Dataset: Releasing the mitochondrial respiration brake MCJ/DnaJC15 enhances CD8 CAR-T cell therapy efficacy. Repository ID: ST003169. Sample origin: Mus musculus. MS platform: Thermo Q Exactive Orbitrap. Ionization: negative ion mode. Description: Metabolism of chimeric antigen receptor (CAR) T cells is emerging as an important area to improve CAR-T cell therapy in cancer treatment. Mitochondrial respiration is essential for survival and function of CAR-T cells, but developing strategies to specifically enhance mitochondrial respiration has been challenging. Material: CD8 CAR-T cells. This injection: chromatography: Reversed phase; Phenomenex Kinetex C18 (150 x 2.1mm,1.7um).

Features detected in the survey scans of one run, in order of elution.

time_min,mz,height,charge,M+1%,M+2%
3.71,165.041,8.4e4,-,-,-
3.71,595.370,5.4e4,-,-,-
3.71,303.233,5.3e4,-,-,-
3.72,625.505,8.0e4,-,-,-
3.72,786.672,7.8e4,-,-,-
3.72,361.278,5.5e4,-,-,-
3.72,87.009,5.6e5,-,-,-
3.72,72.993,2.6e5,-,-,-
3.72,222.125,2.1e5,-,-,-
3.72,389.322,2.0e5,-,-,-
3.72,330.292,7.6e4,-,-,-
3.72,227.015,7.3e4,-,-,-
3.72,115.076,6.7e4,-,-,-
3.72,441.304,5.3e4,-,-,-
3.72,257.139,4.9e4,-,-,-
3.73,256.236,3.1e5,-,-,-
3.73,281.249,1.4e5,-,-,-
3.73,227.202,1.3e5,-,-,-
3.73,532.304,6.5e4,-,-,-
3.73,617.482,2.2e5,-,-,-
3.73,389.296,2.0e5,-,-,-
3.73,652.524,1.1e5,-,-,-
3.73,161.100,1.1e5,-,-,-
3.73,637.505,9.2e4,-,-,-
3.73,114.936,8.6e4,-,-,-
3.73,614.563,8.5e4,-,-,-
3.73,223.028,8.4e4,-,-,-
3.73,199.061,7.8e4,-,-,-
3.73,225.113,6.4e4,-,-,-
3.73,97.030,5.8e4,-,-,-
3.73,187.134,5.7e4,-,-,-
3.73,211.098,5.5e4,-,-,-
3.74,473.385,5.5e5,1,30,-
3.74,329.288,4.4e5,-,-,-
3.74,403.325,3.1e5,1,26,-
3.74,207.106,2.9e5,-,-,-
3.74,579.358,2.3e5,-,-,-
3.74,411.170,1.9e5,-,-,-
3.74,157.051,1.5e5,-,-,-
3.74,687.579,1.3e5,-,-,-
